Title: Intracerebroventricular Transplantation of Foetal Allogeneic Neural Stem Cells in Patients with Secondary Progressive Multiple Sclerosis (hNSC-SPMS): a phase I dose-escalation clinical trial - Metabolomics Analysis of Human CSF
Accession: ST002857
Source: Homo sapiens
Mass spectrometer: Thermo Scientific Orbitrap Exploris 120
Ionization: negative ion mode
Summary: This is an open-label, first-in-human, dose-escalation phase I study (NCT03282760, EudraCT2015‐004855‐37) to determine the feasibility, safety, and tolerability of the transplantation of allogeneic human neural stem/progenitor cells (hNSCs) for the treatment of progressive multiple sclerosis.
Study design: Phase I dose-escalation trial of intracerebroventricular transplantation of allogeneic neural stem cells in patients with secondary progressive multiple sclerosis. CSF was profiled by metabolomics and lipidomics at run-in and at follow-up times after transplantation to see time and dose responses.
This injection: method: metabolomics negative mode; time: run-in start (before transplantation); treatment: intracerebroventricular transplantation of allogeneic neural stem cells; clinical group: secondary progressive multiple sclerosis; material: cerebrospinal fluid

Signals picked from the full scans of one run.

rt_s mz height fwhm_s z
6 126.9051 9.4e4 7 -
6 93.0207 8.8e4 3 -
6 129.0557 8.4e4 32 -
6 109.0408 6.1e4 20 -
8 93.0207 9.4e4 2 -
10 115.0513 1.2e5 22 -
11 93.0207 1.0e5 4 -
12 147.9588 9.3e4 12 -
12 87.0452 8.0e4 11 -
13 94.9806 1.4e5 2 -
13 97.0408 9.0e4 12 -
14 126.9051 8.9e4 8 -
15 93.0207 8.9e4 2 -
17 94.9806 1.5e5 5 -
17 93.0207 9.3e4 2 -
18 160.9769 8.2e4 20 -
19 155.0018 1.3e5 19 -
20 94.9806 1.4e5 9 -
20 93.0207 1.0e5 3 -
21 117.9287 1.7e5 13 -
21 93.0207 1.1e5 2 -
23 126.9051 8.9e4 7 -
24 157.0870 9.3e4 2 -
24 93.0207 1.1e5 3 -
24 147.9589 9.7e4 9 -
25 187.0099 1.8e5 11 -
26 93.0207 1.1e5 1 -
27 117.9287 1.6e5 5 -
27 97.0408 9.2e4 16 -
28 93.0207 1.1e5 3 -
28 126.9050 8.8e4 12 -
28 157.0870 8.5e4 3 -
28 124.0404 6.2e4 3 -
29 115.0513 1.2e5 5 -
30 117.9287 1.5e5 2 -
30 87.0452 8.2e4 20 -
30 93.0207 1.0e5 3 -
31 187.0099 1.4e5 5 -
32 117.9287 1.5e5 4 -
32 109.0408 6.5e4 9 -
33 194.9059 1.8e5 3 -
33 98.9558 7.6e4 1 -
33 216.8538 1.5e5 2 -
33 215.5593 1.3e5 3 -
34 244.9395 7.3e5 1 1
34 101.0244 6.1e5 5 1
34 200.9497 3.9e5 1 -
34 156.9599 2.0e5 1 -
34 245.9396 7.8e4 1 -
34 627.2072 7.3e4 3 2
34 432.1262 8.4e4 3 1
34 118.9421 1.5e5 2 -
34 68.0142 1.5e5 10 -
34 185.9550 8.4e4 2 -
34 213.8988 6.1e4 2 -
35 184.9548 6.5e5 2 1
35 196.8853 4.3e5 2 -
35 213.0017 2.2e5 2 -
35 273.0103 1.5e5 2 -
35 401.0508 1.3e5 3 -
35 178.9507 8.6e4 2 -
35 329.9404 8.0e4 2 -
35 238.8915 7.7e4 3 -
35 246.9394 6.6e5 3 1
35 290.9450 4.6e5 2 -
35 203.9474 3.9e5 3 1
35 202.9496 3.7e5 3 -
35 310.9692 2.7e5 2 1
35 87.0087 2.7e5 2 -
35 344.9068 2.4e5 3 -
35 345.9046 2.3e5 2 -
35 254.9493 1.6e5 3 -
35 293.9428 1.3e5 2 -
35 328.9426 1.1e5 2 -
35 438.9666 1.0e5 2 -
35 439.9639 9.4e4 2 -
35 304.9821 9.1e4 2 -
35 168.9993 7.9e4 3 -
35 121.0295 7.8e4 29 -
35 461.1461 7.8e4 2 2
35 353.8990 7.8e4 2 -
35 238.8958 7.5e4 2 -
35 149.0096 6.6e4 26 -
35 310.9533 6.5e4 3 -
35 525.1756 6.1e4 3 -
35 288.9875 7.9e5 2 1
35 247.9372 1.6e5 3 -
35 204.9451 1.2e5 3 -
35 292.9449 1.1e5 3 -
35 326.9341 1.1e5 2 -
35 346.9022 1.1e5 2 -
35 157.0871 1.1e5 8 -
35 259.8394 8.5e4 1 -
35 366.8887 8.3e4 2 -
35 442.8744 8.1e4 2 -
35 178.9632 7.8e4 2 -
35 274.9722 6.5e4 2 -
35 115.0513 1.1e5 7 -
35 115.0765 9.9e4 16 -
35 406.9922 7.6e4 2 -
